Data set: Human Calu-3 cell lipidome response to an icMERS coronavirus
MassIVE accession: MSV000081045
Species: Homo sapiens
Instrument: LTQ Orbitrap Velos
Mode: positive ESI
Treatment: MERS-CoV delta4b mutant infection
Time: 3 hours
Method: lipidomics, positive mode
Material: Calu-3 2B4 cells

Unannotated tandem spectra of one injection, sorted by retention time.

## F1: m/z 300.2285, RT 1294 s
mz:
240.1488,265.3262,282.2910,283.2858
Abundance:
6,5,100,17

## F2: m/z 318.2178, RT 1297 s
mz:
149.0818,163.1436,175.1697,178.1813,191.0522,199.0842,209.0612,229.0456,241.0602,248.2710,255.2206,258.1739,267.3147,268.2564,276.3008,282.3293,283.1914,285.2470,286.1816,290.1454,300.2387,301.2362,309.0987,316.2107
Abundance:
8,5,8,5,5,6,5,6,5,4,8,6,5,6,14,15,19,10,14,9,100,44,5,4

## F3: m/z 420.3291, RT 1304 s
mz:
171.1087,266.2783,403.2713,420.3339
Abundance:
55,97,100,21

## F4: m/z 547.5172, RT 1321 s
mz:
245.1423,263.1709,268.2011,280.2138
Abundance:
7,14,42,100

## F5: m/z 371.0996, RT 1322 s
mz:
116.9677,149.0446,195.0358,266.9986,268.9508,268.9777,281.0509,285.0093,299.0609,310.9965,355.0696
Abundance:
36,9,93,65,6,4,17,100,8,4,20

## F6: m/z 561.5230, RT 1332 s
mz:
245.1738,246.1689,263.1270,264.1790,265.2265,280.2101,281.2230,282.2037,526.5906,543.5078,544.5301
Abundance:
4,8,7,14,7,53,100,52,4,16,13

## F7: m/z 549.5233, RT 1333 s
mz:
246.2273,263.2355,264.2541,265.3070,268.2467,269.2604,270.2511,280.2672,281.2542,282.2671,486.2824,531.4565,532.4907
Abundance:
6,7,15,7,23,37,20,51,100,64,5,11,5

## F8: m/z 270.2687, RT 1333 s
mz:
233.1924,234.1972,235.2010,252.2348,253.2364
Abundance:
6,10,53,18,100

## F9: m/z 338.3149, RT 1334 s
mz:
172.0341,181.1667,186.0630,198.1441,212.0571,222.2139,226.0236,227.2860,228.2398,240.1369,242.0887,251.2692,254.1552,256.1432,265.2455,266.2487,268.1786,269.9962,278.2821,282.1700,285.2330,296.3040,302.2369,303.3284,308.1358,320.2963,321.2941,336.4056
Abundance:
8,4,11,4,11,8,13,4,4,18,19,5,7,6,9,6,9,10,8,15,9,21,5,55,7,77,100,9

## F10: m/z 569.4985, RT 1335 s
mz:
255.0972,290.2468,291.1065,302.0953,381.3092,383.2216,411.3274,430.8681,435.1574,439.3782,449.4781,451.3542,465.2691,467.3878,481.4314,483.3231,484.4876,495.4845,509.4713,510.5114,511.3806,513.3533,526.8471,533.5197,534.5424,551.3859,552.3967,553.5627
Abundance:
9,17,11,22,8,8,8,52,17,12,11,7,56,7,16,61,9,18,33,13,35,7,12,10,10,100,71,12

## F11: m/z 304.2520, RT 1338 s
mz:
95.8628,112.0807,116.0885,124.1265,162.0222,201.1271,202.1303,202.1899,287.2365,304.2505
Abundance:
2,2,2,2,2,5,8,2,8,100

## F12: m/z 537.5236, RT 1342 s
mz:
104.1068,107.9864,111.8444,149.0450,182.1488,184.0731,185.0770,220.8772,247.8996,269.2681,281.0510,282.0502,299.0608,304.9038,322.9133,416.0378,419.8502,435.8458,453.8601,477.3947,478.8650,480.9405,519.3585
Abundance:
38,5,6,8,5,88,24,5,4,7,22,15,9,14,20,24,50,8,6,7,100,5,16

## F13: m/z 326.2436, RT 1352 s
mz:
105.0886,133.1542,174.9594,177.0946,197.0246,203.2176,205.1457,207.1871,221.1877,239.1846,243.0835,249.2833,250.9562,253.2009,255.2485,267.0958,268.3151,269.1615,271.2027,285.2198,292.3287,298.3324,299.3710,308.3253,309.3065,310.3718
Abundance:
4,4,12,7,7,4,9,10,7,4,5,5,69,8,16,20,8,5,8,8,4,23,35,4,100,15

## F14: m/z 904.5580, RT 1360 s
mz:
393.0862,525.1795,581.2424,637.3049
Abundance:
7,23,100,27

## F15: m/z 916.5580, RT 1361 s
mz:
393.0861,525.1791,581.2422,637.3038
Abundance:
5,22,100,31

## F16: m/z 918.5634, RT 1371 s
mz:
393.0869,394.0899,525.1796,526.1835,527.1860,581.2430,582.2458,583.2483,637.3051,638.3091,639.3118
Abundance:
6,4,13,21,13,41,100,81,9,29,31

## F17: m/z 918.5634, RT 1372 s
mz:
280.2006,281.2102,637.4244,638.4113,639.3314
Abundance:
4,5,32,100,95

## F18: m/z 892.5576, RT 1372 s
mz:
256.2631,393.0860,525.1797,581.2422,637.3049
Abundance:
12,5,20,100,31

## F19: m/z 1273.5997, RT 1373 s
mz:
525.2631,581.3326,637.3867
Abundance:
14,39,100

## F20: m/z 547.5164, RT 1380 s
mz:
245.2106,263.1746,268.1787,280.1927,292.1794,530.4478
Abundance:
6,14,37,100,4,6

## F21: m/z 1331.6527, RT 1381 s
mz:
531.0004,659.4817,677.6780,693.3649,694.7629,695.4935,817.7806,963.5743,1012.5963,1013.5532,1064.3025,1077.4613,1083.8680,1103.4509,1140.2716,1203.0665,1246.8285,1296.7089,1297.6567,1300.8750,1313.8643,1315.1460
Abundance:
4,20,13,17,9,14,6,6,35,100,7,9,12,8,7,23,18,13,9,4,12,10

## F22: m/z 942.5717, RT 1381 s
mz:
393.0863,525.1793,581.2424,637.3049
Abundance:
7,22,100,32

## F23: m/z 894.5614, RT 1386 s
mz:
256.2632,257.2667,493.1121,525.1766,526.1819,527.1860,581.2423,582.2452,583.2479,637.3050,638.3081,639.3109,659.2870
Abundance:
16,12,11,5,10,9,35,100,87,16,66,83,13

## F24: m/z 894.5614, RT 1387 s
mz:
637.4288,638.3989,639.3354
Abundance:
23,84,100

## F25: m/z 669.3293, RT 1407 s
mz:
181.0261,245.0937,283.1093,313.1200,369.1825,501.1441,557.2057,613.2681,669.3311
Abundance:
19,8,12,32,100,4,53,88,36

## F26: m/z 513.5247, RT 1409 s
mz:
122.0194,163.1369,232.1124,256.2631,257.2669,258.2693,315.9615
Abundance:
5,6,9,63,100,59,6

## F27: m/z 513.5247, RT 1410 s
mz:
256.2678,257.2661,258.2723,495.3892
Abundance:
54,100,55,5

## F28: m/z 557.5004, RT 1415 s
mz:
133.0856,177.1120,227.0465,245.0934,283.1088,313.1196,314.1232,501.1439,506.3587,540.4728
Abundance:
8,5,5,5,11,100,13,11,4,5

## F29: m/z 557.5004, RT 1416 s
mz:
278.3035,283.1353,302.2180,313.1053,314.2117,429.1586,429.8411,430.4673,497.2986,501.2389,502.2378,506.4320,522.5586,539.4835,540.5632,549.0186
Abundance:
15,4,16,63,10,28,16,9,8,27,8,5,5,14,29,100

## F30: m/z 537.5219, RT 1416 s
mz:
184.0734,256.2631,281.0510,282.0499,282.1635,282.7243,291.7302,410.3523,419.8514,478.8685
Abundance:
13,8,4,5,14,100,10,55,10,4

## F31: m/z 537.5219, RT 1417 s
mz:
256.2272,257.2500,264.3205,280.3402,281.2687,282.2743,410.4203,477.5406,479.4735,505.2153,519.5085,520.3672,521.3112
Abundance:
20,10,4,18,41,56,100,5,6,4,14,19,5

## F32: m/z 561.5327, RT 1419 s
mz:
271.2999,280.3232,281.2748,289.3148,306.2720,307.3249,422.4046,427.6608,433.3156,434.2717,461.2610,501.4732,503.3012,543.4630,544.4119
Abundance:
8,7,7,17,100,6,5,7,8,34,6,7,19,21,24

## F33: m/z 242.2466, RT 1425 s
mz:
102.0087,116.0805,125.1026,128.1029,130.1497,142.0966,143.0833,144.1155,161.1305,163.9540,170.1850,172.1572,179.0948,182.1940,184.1850,185.1514,186.0699,187.2074,199.0642,200.0937,206.2609,214.0309,223.2715,224.2205,225.1566,239.1069,240.3011
Abundance:
21,25,8,10,10,4,8,6,4,9,7,11,4,32,11,4,29,12,12,27,19,7,18,100,87,5,6

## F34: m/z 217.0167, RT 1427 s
mz:
91.1289,109.1390,111.0462,115.0270,119.0657,129.0349,133.0566,135.0001,147.1139,149.1135,155.0669,157.0266,158.0681,160.9669,173.0066,175.0827,175.9919,189.2144,199.1372
Abundance:
5,5,7,16,27,4,29,5,35,4,47,100,7,30,49,26,7,10,85

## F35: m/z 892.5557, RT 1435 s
mz:
256.2631,393.0860,525.1790,581.2419,637.3043
Abundance:
13,7,23,100,31

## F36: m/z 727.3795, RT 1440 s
mz:
154.0456,164.0658,184.0735,229.1116,256.8036,281.9311,344.9334,349.1189,369.1841,391.4268,466.5310,584.3797,590.0081,613.2661,628.5387,639.1722,669.3304,671.3309,727.3779
Abundance:
6,6,8,5,5,7,6,6,8,7,5,6,6,35,8,6,100,6,37

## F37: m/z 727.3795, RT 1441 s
mz:
472.3647,629.6611,667.5040,668.5326,669.4124,709.5457
Abundance:
4,6,4,9,100,9

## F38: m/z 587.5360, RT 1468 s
mz:
271.2979,282.2654,289.2696,305.3219,306.2607,370.1909,415.3940,446.0268,447.1366,527.3705,529.3812,552.4133,569.4224,570.4061
Abundance:
7,36,19,8,100,7,4,21,14,12,5,5,41,20

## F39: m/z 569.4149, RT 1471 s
mz:
284.3361,288.2702,288.8748,395.1701,428.5185,429.2988,481.3900,495.4228,497.5188,509.5289,511.3879,533.6875,551.4987,552.5732
Abundance:
5,100,5,5,19,6,6,4,9,12,5,7,34,13

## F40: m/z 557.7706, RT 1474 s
mz:
251.1570,268.3328,290.9047,294.2961,311.2826,313.3223,371.3201,411.4586,413.4699,416.5035,417.3200,425.3659,428.2700,455.3219,459.4251,469.3694,497.2183,499.3874,501.1047,514.4070,515.5246,521.5614,522.5601,523.5870,529.6790,539.3868,540.4969,541.6295
Abundance:
9,13,10,9,15,9,13,21,10,25,29,11,10,14,9,12,28,15,19,10,15,19,46,12,13,85,100,55

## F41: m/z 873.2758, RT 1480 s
mz:
591.3922,592.4544,687.6434,688.6910,732.9957,771.6594,841.8876,855.4055
Abundance:
11,15,16,100,5,4,4,29

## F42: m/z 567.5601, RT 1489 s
mz:
267.3063,282.3241,283.2281,284.3552,285.3163,286.2625,290.3197,339.3623,381.2837,405.4412,423.5183,477.4976,495.4739,505.5959,507.5125,509.3772,511.4281,521.5473,523.5339,525.4411,529.5021,531.4634,535.5342,549.5447,550.5453
Abundance:
5,11,44,100,66,21,4,6,4,5,9,11,65,11,19,6,5,7,5,5,5,5,5,64,9

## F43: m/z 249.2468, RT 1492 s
mz:
81.0784,95.0486,96.0732,108.0831,109.1402,110.0597,121.0476,122.0838,123.1278,124.1150,135.0598,136.0494,137.0354,138.0742,149.0590,150.0605,151.0870,152.1380,163.0726,164.1904,165.1130,177.2158,178.1142,179.1843,192.1566,193.1309,206.1764,207.1393
Abundance:
16,17,17,12,13,17,16,45,23,12,46,100,54,20,43,97,49,21,25,79,55,22,59,37,54,35,20,21

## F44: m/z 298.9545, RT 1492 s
mz:
95.0854,95.1245,97.1006,111.1157,123.1163,141.1274,155.1427,264.2401,265.9484,280.2616,281.2663,282.2807
Abundance:
100,33,69,40,52,54,82,80,42,53,67,64

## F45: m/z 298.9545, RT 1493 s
mz:
171.1070,198.2313,211.1357,227.1487,239.2519,245.2675,253.1964,263.2416,264.2875,280.2055,281.2029,282.2021
Abundance:
5,4,5,4,8,6,5,39,21,30,100,33

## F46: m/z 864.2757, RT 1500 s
mz:
184.1002,410.4548,477.4454,567.6472,582.2490,583.2334,591.8156,607.8680,653.6484,678.9532,679.7516,704.5626,723.5615,730.0015,736.0223,763.5427,766.8215,776.7747,782.8420,785.4320,804.1837,805.5005,808.5975,828.6039,842.4680,845.7156,846.7597,854.9172
Abundance:
7,11,8,9,13,42,9,10,21,12,100,8,9,9,7,22,8,12,19,7,23,20,7,10,9,10,78,6

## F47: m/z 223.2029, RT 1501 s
mz:
95.0528,97.1356,109.0333,111.0250,123.1189,125.0550,135.0583,149.0453,163.1859,205.1778
Abundance:
6,7,11,7,8,4,8,10,4,100

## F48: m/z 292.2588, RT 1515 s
mz:
95.0548,123.0866,134.9798,136.0866,147.1710,151.1504,152.0791,163.0885,165.1293,175.0758,179.1454,190.2254,196.1999,206.2189,218.1329,222.1832,229.1945,231.2104,232.2765,235.1144,246.2043,248.1648,249.1480,250.2200,257.2307,274.3426,275.1867,283.7828
Abundance:
4,5,10,6,4,11,11,4,8,4,5,7,6,5,10,7,13,5,4,9,16,13,5,8,18,100,80,5

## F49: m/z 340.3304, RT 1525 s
mz:
135.1271,172.0327,186.0591,193.1142,200.0523,228.1700,239.0161,242.0197,248.2855,256.1945,265.3239,266.2730,268.2072,269.2634,270.3165,280.2717,284.2909,285.1990,287.1690,294.2119,295.1955,298.3200,304.3523,311.1466,312.3347,322.2759,323.3122,326.3242
Abundance:
6,10,14,5,9,12,8,11,9,7,17,22,6,31,6,7,8,8,7,5,5,14,13,5,12,100,42,6

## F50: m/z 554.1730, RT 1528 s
mz:
266.2846,270.2927,272.2928,282.2736,283.3137,284.3323,414.2445,449.4288,535.5715,536.4587,537.5505
Abundance:
4,43,25,46,100,54,4,7,11,71,95

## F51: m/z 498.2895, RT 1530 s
mz:
216.9618,304.2454,326.2896,366.0312,438.2387,479.5099,480.3948,481.4282
Abundance:
100,6,8,4,5,6,32,8
